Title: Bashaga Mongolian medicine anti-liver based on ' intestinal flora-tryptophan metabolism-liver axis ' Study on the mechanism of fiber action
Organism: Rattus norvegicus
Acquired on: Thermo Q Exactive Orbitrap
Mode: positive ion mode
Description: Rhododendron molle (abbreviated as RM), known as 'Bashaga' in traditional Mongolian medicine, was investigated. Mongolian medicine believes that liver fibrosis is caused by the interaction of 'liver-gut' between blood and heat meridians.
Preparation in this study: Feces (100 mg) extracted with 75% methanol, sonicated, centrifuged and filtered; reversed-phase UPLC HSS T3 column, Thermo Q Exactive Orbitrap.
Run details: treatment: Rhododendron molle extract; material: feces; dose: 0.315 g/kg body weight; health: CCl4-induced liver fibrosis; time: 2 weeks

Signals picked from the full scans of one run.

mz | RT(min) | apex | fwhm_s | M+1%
200.2010 | 7.51 | 3.2e5 | 11 | -
437.1935 | 7.51 | 2.0e5 | 11 | -
462.2977 | 7.55 | 1.1e6 | 9 | -
437.3049 | 7.55 | 5.5e5 | 19 | -
480.3681 | 7.55 | 4.5e5 | 17 | -
314.3416 | 7.55 | 3.2e5 | 9 | -
466.3526 | 7.55 | 3.0e5 | 9 | -
466.3334 | 7.55 | 2.9e5 | 9 | -
573.3384 | 7.55 | 1.9e5 | 15 | -
485.2492 | 7.59 | 1.1e6 | 13 | 21
321.2639 | 7.59 | 5.8e5 | 6 | -
382.3174 | 7.59 | 5.0e5 | 15 | -
507.2310 | 7.59 | 3.4e5 | 11 | -
447.3103 | 7.59 | 3.3e5 | 36 | -
307.2260 | 7.59 | 3.3e5 | 30 | -
293.1746 | 7.59 | 2.5e5 | 9 | -
486.3272 | 7.59 | 2.1e5 | 13 | -
476.2747 | 7.62 | 1.7e6 | 9 | 21
404.2827 | 7.62 | 1.5e6 | 9 | -
347.2213 | 7.62 | 1.5e6 | 9 | -
471.3102 | 7.62 | 1.0e6 | 11 | 27
163.1481 | 7.62 | 8.4e5 | 15 | -
333.2421 | 7.62 | 7.8e5 | 9 | -
273.2211 | 7.62 | 7.2e5 | 11 | -
181.1587 | 7.62 | 6.1e5 | 6 | -
153.1275 | 7.62 | 5.9e5 | 6 | -
165.0911 | 7.62 | 5.9e5 | 11 | -
167.1431 | 7.62 | 5.4e5 | 6 | -
370.1886 | 7.62 | 5.0e5 | 6 | -
157.1223 | 7.62 | 4.8e5 | 6 | -
410.3132 | 7.62 | 4.6e5 | 11 | -
199.1693 | 7.62 | 4.2e5 | 9 | -
139.1118 | 7.62 | 4.1e5 | 9 | -
811.5793 | 7.62 | 3.8e5 | 13 | -
171.1380 | 7.62 | 3.7e5 | 11 | -
296.2584 | 7.62 | 3.7e5 | 6 | -
185.1537 | 7.62 | 3.7e5 | 6 | -
125.0963 | 7.62 | 2.7e5 | 11 | -
143.1067 | 7.62 | 2.6e5 | 9 | -
195.1745 | 7.62 | 2.5e5 | 13 | -
213.1848 | 7.62 | 1.9e5 | 11 | -
439.3569 | 7.66 | 2.6e6 | 9 | 32
295.2267 | 7.66 | 1.8e6 | 13 | 21
436.2822 | 7.66 | 9.4e5 | 9 | -
644.4210 | 7.66 | 8.5e5 | 15 | 39
421.3462 | 7.66 | 7.7e5 | 13 | 35
497.3234 | 7.66 | 6.5e5 | 11 | -
365.3203 | 7.66 | 5.7e5 | 15 | -
333.2036 | 7.66 | 4.0e5 | 13 | -
683.5056 | 7.66 | 3.4e5 | 9 | -
504.3085 | 7.66 | 3.3e5 | 9 | -
407.2942 | 7.69 | 4.6e5 | 17 | -
197.1537 | 7.69 | 3.6e5 | 15 | -
371.2584 | 7.73 | 9.9e5 | 9 | -
146.0601 | 7.73 | 5.6e5 | 11 | -
477.3194 | 7.73 | 5.5e5 | 33 | 37
325.2372 | 7.73 | 4.3e5 | 9 | -
728.4057 | 7.73 | 3.4e5 | 28 | -
331.1880 | 7.73 | 3.2e5 | 11 | -
112.5200 | 7.73 | 3.1e5 | 22 | -
502.3889 | 7.73 | 2.1e5 | 13 | -
411.3623 | 7.77 | 9.8e5 | 41 | -
658.4000 | 7.77 | 8.7e5 | 15 | 39
413.3415 | 7.77 | 8.5e5 | 33 | 39
300.2539 | 7.77 | 8.5e5 | 9 | -
291.1953 | 7.77 | 7.5e5 | 9 | -
309.2059 | 7.77 | 5.0e5 | 9 | -
641.4013 | 7.77 | 2.1e5 | 9 | -
385.3465 | 7.80 | 1.3e6 | 11 | 33
417.3364 | 7.80 | 1.1e6 | 11 | 30
303.2317 | 7.80 | 8.5e5 | 15 | 28
793.5694 | 7.80 | 7.9e5 | 9 | -
389.3049 | 7.80 | 5.8e5 | 13 | -
367.3360 | 7.80 | 5.3e5 | 11 | -
771.5871 | 7.80 | 4.7e5 | 13 | -
546.3554 | 7.80 | 4.5e5 | 9 | -
184.0735 | 7.80 | 4.3e5 | 7 | -
461.3259 | 7.80 | 3.9e5 | 33 | -
310.2374 | 7.80 | 3.3e5 | 17 | -
919.8996 | 7.80 | 3.2e5 | 9 | -
297.1468 | 7.80 | 3.0e5 | 11 | -
920.2348 | 7.80 | 2.6e5 | 11 | -
265.1797 | 7.80 | 2.1e5 | 13 | -
479.3364 | 7.80 | 1.9e5 | 52 | -
283.2454 | 7.84 | 1.0e6 | 9 | -
455.3840 | 7.84 | 8.1e5 | 9 | -
477.3671 | 7.84 | 4.4e5 | 7 | -
443.1829 | 7.88 | 2.1e6 | 11 | 24
297.2423 | 7.88 | 2.0e6 | 11 | 21
460.2093 | 7.88 | 4.2e5 | 9 | -
297.2787 | 7.88 | 3.4e5 | 48 | -
311.2215 | 7.88 | 3.2e5 | 15 | -
349.2350 | 7.88 | 2.9e5 | 13 | -
309.2423 | 7.88 | 2.8e5 | 13 | -
267.2318 | 7.88 | 2.1e5 | 17 | -
351.2506 | 7.91 | 2.5e6 | 11 | 20
483.3446 | 7.91 | 1.8e6 | 9 | 33
423.3620 | 7.91 | 1.6e6 | 11 | 34
407.3305 | 7.91 | 1.3e6 | 9 | 27
367.2996 | 7.91 | 7.2e5 | 9 | -
